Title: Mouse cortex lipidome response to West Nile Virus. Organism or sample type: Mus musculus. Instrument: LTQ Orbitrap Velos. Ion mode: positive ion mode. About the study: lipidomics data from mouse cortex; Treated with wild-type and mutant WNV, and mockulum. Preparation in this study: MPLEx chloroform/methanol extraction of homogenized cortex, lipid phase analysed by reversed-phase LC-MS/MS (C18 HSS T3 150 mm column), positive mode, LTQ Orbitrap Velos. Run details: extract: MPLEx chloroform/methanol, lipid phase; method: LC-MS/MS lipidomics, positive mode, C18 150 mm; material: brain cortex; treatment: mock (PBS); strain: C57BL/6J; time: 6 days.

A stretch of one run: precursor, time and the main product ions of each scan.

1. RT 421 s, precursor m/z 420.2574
pk 108.9590 11
pk 143.0699 31
pk 149.0229 25
pk 163.8960 12
pk 171.1481 20
pk 208.0705 13
pk 215.1272 100
pk 220.0874 19
pk 222.0486 12
pk 222.0869 17
pk 226.1786 11
pk 233.0835 45
pk 235.0805 49
pk 236.0854 15
pk 238.2947 12
pk 249.0964 63
pk 250.1015 14
pk 267.2059 94
pk 281.2242 14
pk 302.0137 15
pk 312.2287 11
pk 328.2484 12
pk 389.7561 11
pk 394.9779 13
pk 402.1316 20
pk 402.2064 53
pk 402.2355 74

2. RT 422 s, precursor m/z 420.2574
pk 127.0006 2
pk 215.0603 48
pk 249.1409 6
pk 267.2174 2
pk 276.2573 3
pk 294.1992 3
pk 310.3119 2
pk 312.2419 3
pk 343.1489 7
pk 357.2700 5
pk 375.1979 100
pk 388.3399 4
pk 402.2310 30
pk 403.1988 9
pk 411.7722 3

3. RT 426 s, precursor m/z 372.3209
pk 129.1501 9
pk 147.1945 6
pk 151.0065 4
pk 188.1937 3
pk 221.0518 10
pk 241.1609 6
pk 242.1241 10
pk 244.1227 7
pk 259.1475 16
pk 260.2359 21
pk 291.2445 5
pk 294.1026 5
pk 295.0496 5
pk 296.3233 9
pk 305.3013 4
pk 308.2393 9
pk 309.2188 36
pk 312.1436 3
pk 314.2010 15
pk 322.0898 4
pk 325.2146 4
pk 327.1547 100
pk 334.3113 39
pk 336.4074 8
pk 344.2039 4
pk 354.2453 50
pk 355.2534 26
pk 356.1135 56

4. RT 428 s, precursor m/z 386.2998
pk 201.9388 5
pk 207.0244 4
pk 208.1512 6
pk 218.1197 5
pk 224.1276 7
pk 228.1514 5
pk 236.1057 5
pk 241.2915 9
pk 247.0352 8
pk 249.1957 37
pk 272.2063 5
pk 273.0429 6
pk 275.2345 6
pk 276.3403 100
pk 288.2725 8
pk 305.3232 6
pk 308.2040 8
pk 309.1128 4
pk 313.2517 9
pk 323.1517 57
pk 327.2081 6
pk 328.1037 7
pk 339.3626 19
pk 341.3660 76
pk 350.1983 47
pk 354.2554 10
pk 368.2836 86
pk 369.2680 45

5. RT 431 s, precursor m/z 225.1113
pk 81.0916 41
pk 97.1237 8
pk 99.0916 13
pk 107.0810 3
pk 109.0802 9
pk 111.1086 5
pk 123.1375 3
pk 125.0672 9
pk 127.0229 3
pk 135.0181 7
pk 153.0425 100
pk 179.0776 3
pk 189.1385 6
pk 207.0400 15
pk 207.9978 20

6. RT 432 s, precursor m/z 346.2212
pk 93.0694 5
pk 118.0362 5
pk 153.0647 10
pk 154.9914 4
pk 172.1922 13
pk 200.2377 26
pk 204.0255 5
pk 208.2172 10
pk 218.2046 5
pk 290.0531 19
pk 292.3051 16
pk 301.2585 100
pk 310.3001 9
pk 314.0843 9
pk 328.2550 42
pk 329.2310 9
pk 331.3363 9

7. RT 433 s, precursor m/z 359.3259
pk 168.1158 5
pk 172.1776 2
pk 185.0906 54
pk 193.1117 7
pk 210.0519 100
pk 211.0432 26
pk 276.2254 4
pk 277.2372 7
pk 278.1751 10
pk 293.2825 13
pk 294.1866 34
pk 295.1970 5
pk 296.3393 34
pk 311.2155 16
pk 312.2036 12
pk 314.2171 9
pk 323.2352 2
pk 324.2958 9
pk 341.1779 33
pk 342.2155 61

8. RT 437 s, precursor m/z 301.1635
pk 111.0086 7
pk 185.0984 8
pk 188.0707 24
pk 214.8878 5
pk 216.8173 7
pk 227.1786 12
pk 265.1625 20
pk 283.2368 100
pk 284.0762 12
pk 292.1096 10
pk 301.1612 47

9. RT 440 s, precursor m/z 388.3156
pk 95.9099 12
pk 106.8722 13
pk 127.8421 13
pk 133.0853 19
pk 135.9539 12
pk 163.0751 32
pk 167.9275 16
pk 184.1689 100
pk 204.0582 27
pk 221.1113 33
pk 244.7584 13
pk 247.0993 58
pk 259.2069 13
pk 261.2203 19
pk 278.2484 24
pk 279.2284 19
pk 305.1277 15
pk 350.2183 15
pk 352.2444 52
pk 370.2719 30

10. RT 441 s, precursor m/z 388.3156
pk 87.9870 4
pk 115.0883 5
pk 155.1262 5
pk 163.0938 18
pk 168.1220 4
pk 170.0547 6
pk 172.1111 4
pk 209.1756 4
pk 223.1088 4
pk 233.1338 4
pk 247.1041 13
pk 276.2960 4
pk 278.2379 43
pk 283.2212 4
pk 296.2846 67
pk 303.1185 5
pk 305.3047 5
pk 323.2586 4
pk 325.2458 31
pk 330.1434 14
pk 334.3066 4
pk 339.3427 4
pk 343.2745 100
pk 344.4029 7
pk 352.2723 8
pk 353.2200 5
pk 370.2891 48
pk 371.1736 30

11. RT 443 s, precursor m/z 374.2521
pk 107.0827 4
pk 111.1141 3
pk 155.0665 3
pk 172.1671 8
pk 187.0700 3
pk 188.0344 4
pk 194.0965 10
pk 203.9178 9
pk 216.1031 7
pk 228.1126 4
pk 233.1368 16
pk 235.2591 3
pk 241.1879 11
pk 248.2216 13
pk 251.1472 5
pk 259.2102 7
pk 270.1136 3
pk 283.8420 6
pk 293.3162 5
pk 327.4013 3
pk 329.1832 100
pk 336.2835 5
pk 338.3663 6
pk 340.2386 12
pk 356.2440 87
pk 357.1841 19
pk 358.0749 7
pk 374.2492 80

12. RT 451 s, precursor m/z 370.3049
pk 231.0788 9
pk 248.9581 5
pk 257.0552 4
pk 279.2642 3
pk 281.1324 2
pk 284.9211 2
pk 291.2817 4
pk 292.3624 3
pk 294.2814 30
pk 297.1872 2
pk 300.2032 4
pk 307.1456 10
pk 310.2122 5
pk 311.2691 4
pk 312.2918 23
pk 325.2252 40
pk 327.1431 7
pk 328.0895 4
pk 329.1172 2
pk 332.3909 2
pk 334.1966 100
pk 335.1670 8
pk 336.3308 2
pk 342.1770 3
pk 351.1430 2
pk 352.3071 26
pk 353.2703 14
pk 360.6646 4

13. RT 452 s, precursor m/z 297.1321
pk 133.0923 2
pk 234.2355 5
pk 244.2667 7
pk 261.2672 9
pk 262.2283 12
pk 278.2258 11
pk 279.2331 72
pk 280.2113 100

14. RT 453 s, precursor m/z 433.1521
pk 159.0518 3
pk 192.9530 2
pk 208.9844 4
pk 210.9517 7
pk 215.0728 13
pk 221.0320 2
pk 222.9803 11
pk 227.0028 3
pk 235.1486 2
pk 245.0427 13
pk 261.1913 4
pk 265.0808 3
pk 271.2776 2
pk 279.0860 32
pk 318.9439 8
pk 320.9359 100
pk 322.9071 46
pk 335.2541 6
pk 377.0511 88
pk 377.7521 4
pk 388.3195 4
pk 397.3396 3
pk 415.2390 31
pk 416.3417 9

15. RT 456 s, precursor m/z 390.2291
pk 140.0149 4
pk 168.2004 3
pk 170.1683 4
pk 185.1906 7
pk 187.1732 7
pk 205.9654 7
pk 234.1415 3
pk 247.1215 2
pk 251.2300 4
pk 263.0495 5
pk 307.1459 58
pk 345.2022 8
pk 352.3227 3
pk 356.3049 2
pk 358.2760 5
pk 372.1192 8
pk 373.3108 96
pk 390.2238 100

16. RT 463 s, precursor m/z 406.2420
pk 97.0703 3
pk 113.1430 2
pk 141.0531 3
pk 144.1440 4
pk 170.0890 3
pk 182.1108 6
pk 187.1414 10
pk 201.2309 6
pk 208.0959 5
pk 213.2135 4
pk 219.1328 4
pk 249.1265 4
pk 265.1067 11
pk 276.1224 54
pk 321.1970 5
pk 322.2462 6
pk 323.1887 37
pk 332.2229 3
pk 343.2027 100
pk 343.8036 6
pk 345.0341 3
pk 361.2619 74
pk 362.2788 5
pk 370.3324 4
pk 374.1638 4
pk 387.4027 4
pk 388.2122 66
pk 389.2339 73

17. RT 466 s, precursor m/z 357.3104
pk 115.0659 6
pk 168.0932 4
pk 172.0683 68
pk 196.1266 11
pk 206.0153 4
pk 212.0531 28
pk 214.1339 5
pk 217.2541 6
pk 224.2274 10
pk 227.8714 7
pk 229.9814 6
pk 232.8188 6
pk 239.1417 54
pk 245.1304 14
pk 257.1868 8
pk 274.1414 6
pk 275.1964 7
pk 276.3180 18
pk 277.2678 10
pk 292.2570 16
pk 293.2692 5
pk 294.2406 100
pk 311.1656 5
pk 312.2638 96
pk 321.2945 11
pk 325.3358 6
pk 339.2524 82
pk 340.1932 15

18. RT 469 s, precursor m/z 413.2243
pk 111.0438 1
pk 221.1101 15
pk 222.1138 1
pk 413.2247 100

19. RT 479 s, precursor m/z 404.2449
pk 140.0323 3
pk 170.0875 2
pk 172.1037 3
pk 182.1060 5
pk 183.1179 2
pk 185.0837 3
pk 199.1161 6
pk 201.2038 2
pk 204.1141 2
pk 206.0596 5
pk 223.0160 3
pk 232.0720 3
pk 235.1156 2
pk 274.2287 3
pk 294.2755 5
pk 321.1835 39
pk 322.1686 4
pk 341.1901 11
pk 344.3300 2
pk 358.1359 3
pk 359.2383 60
pk 368.2269 3
pk 372.4041 3
pk 386.2863 21
pk 387.2340 100

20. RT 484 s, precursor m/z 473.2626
pk 106.8720 9
pk 119.0852 19
pk 160.9605 7
pk 221.1105 32
pk 222.1139 14
pk 233.0841 14
pk 235.0839 16
pk 327.3227 8
pk 327.9347 9
pk 336.0135 7
pk 357.3692 8
pk 360.1487 13
pk 361.1509 41
pk 362.1489 14
pk 411.3888 9
pk 456.3543 11
pk 473.2663 100

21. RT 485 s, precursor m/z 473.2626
pk 158.0431 4
pk 175.1873 4
pk 223.1698 3
pk 248.9987 6
pk 251.0836 3
pk 265.2704 6
pk 266.1646 3
pk 277.2524 8
pk 320.2443 4
pk 361.1396 5
pk 375.2794 5
pk 397.2608 3
pk 408.3636 3
pk 409.3481 8
pk 411.1363 3
pk 413.2670 4
pk 415.2840 13
pk 417.4380 8
pk 419.1779 3
pk 427.3508 6
pk 428.4046 16
pk 431.2743 3
pk 437.4120 3
pk 438.2484 18
pk 441.4373 8
pk 454.3058 14
pk 455.2220 100
pk 456.3344 33

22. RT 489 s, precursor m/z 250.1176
pk 81.0551 37
pk 141.9053 2
pk 170.0200 100
pk 190.1714 3
pk 208.0674 12
pk 222.0563 2
pk 232.1642 6
pk 233.2505 2

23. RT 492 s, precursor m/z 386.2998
pk 97.1325 3
pk 157.1016 3
pk 188.1801 10
pk 193.0932 8
pk 197.0373 3
pk 228.0357 2
pk 230.0502 3
pk 266.3035 5
pk 281.1801 7
pk 292.3244 17
pk 301.2433 16
pk 305.2030 4
pk 306.3609 5
pk 323.2640 100
pk 325.9565 3
pk 328.3145 13
pk 336.2635 6
pk 341.2722 32
pk 350.3081 7
pk 351.2806 6
pk 368.3552 45
pk 369.3950 9
pk 377.2371 5
pk 384.2544 5

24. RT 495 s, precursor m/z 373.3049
pk 141.0002 11
pk 142.9683 7
pk 169.0437 11
pk 187.0501 42
pk 191.2289 12
pk 192.9996 8
pk 198.1879 17
pk 200.0555 8
pk 202.1492 8
pk 210.1491 17
pk 227.0752 28
pk 233.0099 17
pk 259.2237 13
pk 263.0100 15
pk 275.2670 41
pk 290.1019 35
pk 291.0443 17
pk 292.2206 50
pk 310.2348 34
pk 315.0202 24
pk 328.3376 53
pk 329.0629 10
pk 335.3005 18
pk 338.2850 11
pk 341.1342 18
pk 355.2805 100
pk 356.2089 52
pk 357.0286 26

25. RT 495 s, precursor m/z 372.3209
pk 128.9517 3
pk 147.1228 7
pk 148.1107 3
pk 151.0127 4
pk 167.0274 3
pk 194.9720 3
pk 208.1234 6
pk 227.0816 3
pk 234.1301 3
pk 240.0507 3
pk 242.1722 8
pk 259.2258 9
pk 260.1971 28
pk 287.1152 6
pk 289.2333 4
pk 290.2427 5
pk 296.1331 3
pk 309.1425 8
pk 314.2396 5
pk 326.1784 3
pk 327.1493 43
pk 328.0970 3
pk 328.9553 3
pk 334.2882 45
pk 336.2586 9
pk 354.2708 51
pk 355.2428 27
pk 356.1707 100

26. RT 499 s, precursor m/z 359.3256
pk 133.0753 2
pk 185.1888 4
pk 186.0786 2
pk 193.1658 6
pk 210.1233 36
pk 210.9511 4
pk 220.1121 2
pk 247.1256 5
pk 276.1863 5
pk 278.2770 11
pk 287.2814 2
pk 293.2435 4
pk 294.2540 24
pk 294.9909 2
pk 296.2121 45
pk 296.8125 2
pk 299.2271 3
pk 311.2343 12
pk 313.1896 9
pk 314.2002 100
pk 323.3648 2
pk 324.2378 6
pk 327.2987 5
pk 330.2606 3
pk 341.1879 44
pk 342.2510 42
pk 343.0255 2
pk 357.3487 2

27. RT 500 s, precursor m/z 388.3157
pk 163.0733 3
pk 278.2174 40
pk 294.2874 6
pk 295.2122 3
pk 296.1883 57
pk 302.1500 2
pk 303.0197 2
pk 325.3028 8
pk 332.1660 3
pk 341.9725 2
pk 343.1862 100
pk 352.3183 5
pk 370.2405 9
pk 371.2502 6

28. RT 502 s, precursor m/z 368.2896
pk 106.8734 32
pk 122.1053 27
pk 128.9525 43
pk 135.8908 21
pk 180.0994 29
pk 194.1143 100
pk 205.9742 25
pk 206.0720 28
pk 227.8391 24
pk 292.2248 45
pk 327.0774 55
pk 332.2224 35
pk 350.2400 23

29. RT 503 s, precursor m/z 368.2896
pk 152.1194 5
pk 166.1171 7
pk 180.1884 4
pk 193.0932 4
pk 194.1570 15
pk 210.0729 13
pk 226.1830 4
pk 229.1068 5
pk 240.1522 6
pk 242.1505 8
pk 247.1120 8
pk 268.1064 10
pk 292.1688 25
pk 296.2527 5
pk 305.1937 14
pk 308.1432 36
pk 309.0758 4
pk 310.3569 35
pk 315.3101 4
pk 321.2216 11
pk 322.3319 6
pk 323.2440 41
pk 332.2367 19
pk 333.4006 16
pk 336.2864 8
pk 350.2552 100
pk 351.3695 56
pk 368.2927 41

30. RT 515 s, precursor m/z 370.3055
pk 174.2143 3
pk 199.0659 3
pk 208.2341 3
pk 220.0816 3
pk 234.1416 3
pk 254.2844 3
pk 256.8653 3
pk 282.0909 4
pk 289.2969 3
pk 294.3054 17
pk 301.0384 2
pk 306.8499 8
pk 312.3082 6
pk 325.1871 36
pk 327.1117 4
pk 328.1819 8
pk 329.0863 3
pk 334.2184 100
pk 335.4062 4
pk 338.2798 3
pk 352.3169 18
pk 353.3581 10

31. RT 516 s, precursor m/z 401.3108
pk 175.1974 6
pk 206.0293 5
pk 215.1887 5
pk 230.0526 5
pk 233.1352 7
pk 236.0045 6
pk 239.2185 11
pk 247.1933 4
pk 250.1722 10
pk 261.2383 5
pk 271.2485 11
pk 283.2082 9
pk 285.1340 5
pk 296.1099 6
pk 316.2398 5
pk 318.1794 10
pk 329.4049 5
pk 331.0849 4
pk 338.2187 13
pk 341.1701 9
pk 355.2994 5
pk 356.0185 7
pk 357.3853 9
pk 365.2345 42
pk 369.3697 7
pk 373.2324 5
pk 383.3000 100
pk 384.1404 25

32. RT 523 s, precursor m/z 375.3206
pk 155.1656 29
pk 166.0528 3
pk 170.1920 5
pk 172.1035 75
pk 200.2354 3
pk 205.0838 5
pk 205.9791 6
pk 222.0170 5
pk 233.0856 23
pk 239.1132 5
pk 248.1029 4
pk 249.1034 11
pk 265.0377 6
pk 275.0785 27
pk 277.1147 11
pk 290.2440 5
pk 315.2261 12
pk 317.1016 3
pk 327.3410 4
pk 330.1744 70
pk 333.1377 4
pk 337.4039 4
pk 339.3811 4
pk 343.2694 13
pk 344.2713 6
pk 347.1021 10
pk 357.2812 100
pk 358.2473 28

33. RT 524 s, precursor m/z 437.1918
pk 98.9840 14
pk 127.9155 1
pk 142.9198 1
pk 158.1154 1
pk 168.9840 1
pk 210.1840 1
pk 210.9498 1
pk 212.9454 2
pk 235.0797 1
pk 259.9331 1
pk 272.7306 1
pk 275.8195 1
pk 277.1113 1
pk 303.1179 1
pk 311.8455 1
pk 330.1227 1
pk 384.3168 1
pk 418.9435 1
pk 427.0307 1
pk 427.0653 1
pk 437.1926 100

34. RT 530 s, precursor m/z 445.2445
pk 167.0934 2
pk 191.0164 2
pk 221.1377 11
pk 247.1782 5
pk 257.1682 2
pk 263.1825 6
pk 269.1904 3
pk 310.2737 2
pk 326.6889 2
pk 334.2777 2
pk 337.3126 4
pk 343.0026 8
pk 348.2691 3
pk 356.3163 5
pk 360.3549 19
pk 364.2157 2
pk 375.1520 2
pk 384.8106 3
pk 400.3642 12
pk 401.2093 4
pk 402.4302 2
pk 409.1942 3
pk 411.2138 5
pk 413.2853 60
pk 427.3016 100
pk 428.3293 27
pk 429.1413 10
pk 437.1173 3

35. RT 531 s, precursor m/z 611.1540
pk 354.9874 11
pk 356.0330 17
pk 555.0830 100
pk 555.9200 2
pk 593.4614 2

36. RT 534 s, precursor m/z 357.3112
pk 133.0144 2
pk 150.9634 2
pk 168.1180 7
pk 170.1907 5
pk 173.0573 3
pk 182.0911 18
pk 196.0728 68
pk 200.1369 18
pk 213.1444 5
pk 214.1309 29
pk 214.8843 3
pk 225.2166 3
pk 227.1793 5
pk 243.1182 2
pk 245.1854 6
pk 251.1168 2
pk 262.2680 3
pk 267.1100 10
pk 268.8836 3
pk 285.1604 100
pk 292.2121 21
pk 293.3665 6
pk 294.2355 22
pk 294.8656 4
pk 311.2047 10
pk 312.3192 22
pk 321.3130 5
pk 339.2798 59

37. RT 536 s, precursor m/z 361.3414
pk 143.1682 3
pk 191.0584 4
pk 207.1430 3
pk 210.2519 2
pk 219.2177 3
pk 237.1652 3
pk 248.0532 14
pk 262.1770 4
pk 278.3051 8
pk 301.1515 7
pk 303.1334 5
pk 316.1730 100
pk 329.0863 12
pk 343.1860 31
pk 344.2578 12
pk 359.3226 4

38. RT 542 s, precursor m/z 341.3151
pk 121.0696 2
pk 123.0667 5
pk 154.0119 4
pk 170.1411 3
pk 207.9937 7
pk 219.1717 6
pk 240.0988 7
pk 256.1040 7
pk 258.0471 13
pk 259.2714 8
pk 281.8521 10
pk 295.2723 4
pk 295.8895 7
pk 300.3548 5
pk 305.0627 6
pk 309.2267 8
pk 323.1426 100
pk 324.1485 45
pk 325.0226 5
pk 326.0762 6

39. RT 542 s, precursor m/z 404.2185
pk 123.1172 2
pk 140.0259 7
pk 170.0960 7
pk 180.1375 3
pk 182.1534 9
pk 206.0724 30
pk 221.1099 32
pk 222.1139 5
pk 241.8536 2
pk 265.2264 13
pk 304.1455 9
pk 321.1717 100
pk 370.1917 14
pk 387.2184 37

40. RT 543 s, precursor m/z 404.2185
pk 182.0851 2
pk 201.1777 14
pk 206.0538 7
pk 208.0569 3
pk 221.1810 4
pk 222.0804 5
pk 231.0421 3
pk 235.0456 3
pk 277.8603 2
pk 287.2795 2
pk 299.1433 5
pk 316.2878 4
pk 321.1645 30
pk 323.2976 3
pk 341.3414 5
pk 345.2901 4
pk 358.1701 8
pk 362.1036 3
pk 365.8226 8
pk 369.2319 2
pk 371.3474 3
pk 372.3343 3
pk 385.4308 7
pk 386.1140 29
pk 387.2286 100
pk 388.2452 4

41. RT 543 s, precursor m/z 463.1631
pk 147.1165 5
pk 170.1172 3
pk 275.0071 34
pk 351.0383 31
pk 407.1006 100
pk 463.1652 29

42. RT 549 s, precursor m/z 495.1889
pk 369.1896 14
pk 385.1782 3
pk 439.0909 100
pk 463.1643 3
pk 477.4213 3

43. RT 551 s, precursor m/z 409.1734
pk 201.1227 6
pk 249.2375 6
pk 255.8341 5
pk 275.2271 4
pk 323.8265 5
pk 324.6596 4
pk 333.3243 6
pk 349.2744 6
pk 353.1072 5
pk 365.2389 7
pk 366.8247 4
pk 373.2268 5
pk 391.3148 100
pk 392.4384 28

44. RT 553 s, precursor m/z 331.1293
pk 101.1012 5
pk 175.0227 69
pk 181.0171 8
pk 227.0979 9
pk 231.0606 53
pk 275.0358 100
pk 283.8530 3

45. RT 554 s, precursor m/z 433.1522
pk 159.1020 2
pk 189.2187 2
pk 215.0944 10
pk 223.0266 8
pk 245.0604 13
pk 271.2415 4
pk 279.0875 30
pk 321.0013 36
pk 323.0191 5
pk 335.1937 19
pk 377.1027 94
pk 379.4011 2
pk 387.2408 17
pk 388.2309 83
pk 397.3086 3
pk 415.2563 5
pk 433.1543 100

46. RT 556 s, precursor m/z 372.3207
pk 129.0913 10
pk 147.1414 12
pk 148.0511 5
pk 187.1222 2
pk 208.0851 5
pk 232.2209 3
pk 233.1038 4
pk 241.2552 7
pk 242.2917 4
pk 247.2027 4
pk 249.0574 4
pk 259.2263 19
pk 260.1686 21
pk 270.1374 3
pk 283.3095 2
pk 288.1924 4
pk 290.1850 8
pk 291.2061 3
pk 295.1489 15
pk 309.2957 11
pk 327.0436 56
pk 327.9510 4
pk 329.2199 3
pk 336.2813 29
pk 337.3297 7
pk 354.3174 28
pk 355.2513 23
pk 356.1202 100

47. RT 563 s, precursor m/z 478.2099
pk 157.1935 19
pk 164.9203 89
pk 198.8294 21
pk 200.8276 17
pk 263.8053 17
pk 269.1143 16
pk 318.1840 18
pk 335.2274 34
pk 337.2730 100
pk 388.9135 19
pk 433.1527 41

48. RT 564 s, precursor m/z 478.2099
pk 164.9614 11
pk 199.1376 6
pk 272.0894 3
pk 306.2805 5
pk 332.1688 3
pk 336.2226 3
pk 337.2374 29
pk 347.9779 5
pk 371.1033 4
pk 380.4685 4
pk 389.2877 4
pk 393.4521 4
pk 415.4393 5
pk 417.3396 3
pk 418.3293 5
pk 420.4563 7
pk 422.1499 17
pk 433.1472 100
pk 434.0962 4
pk 442.3634 12
pk 443.3406 6
pk 445.3093 3
pk 446.2780 7
pk 459.4144 15
pk 460.3160 65
pk 461.2637 40
pk 462.1942 3
pk 469.5033 4

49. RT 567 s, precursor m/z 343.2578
pk 128.0248 10
pk 151.1132 10
pk 172.1425 68
pk 227.1756 5
pk 243.2444 30
pk 255.1538 5
pk 259.9632 10
pk 264.2551 6
pk 267.2220 5
pk 272.2541 18
pk 278.3067 45
pk 279.2073 14
pk 283.0076 18
pk 284.8301 8
pk 290.1956 33
pk 294.2348 100
pk 295.1051 17
pk 307.2050 21
pk 311.0370 8
pk 313.0139 10
pk 325.3356 32
pk 326.2908 26

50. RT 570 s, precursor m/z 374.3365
pk 107.0652 14
pk 111.8628 14
pk 206.0701 13
pk 245.2356 17
pk 252.8071 13
pk 255.2305 25
pk 312.2286 14
pk 333.0867 13
pk 357.1803 27
pk 374.3419 100

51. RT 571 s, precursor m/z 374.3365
pk 163.1753 12
pk 171.1904 8
pk 199.9890 7
pk 207.0773 48
pk 210.1187 19
pk 216.1382 24
pk 220.9291 8
pk 226.1740 47
pk 255.2939 12
pk 279.2256 32
pk 291.2534 14
pk 293.3022 22
pk 304.3492 59
pk 329.2424 71
pk 356.3245 100
pk 357.2537 49
pk 372.3640 39
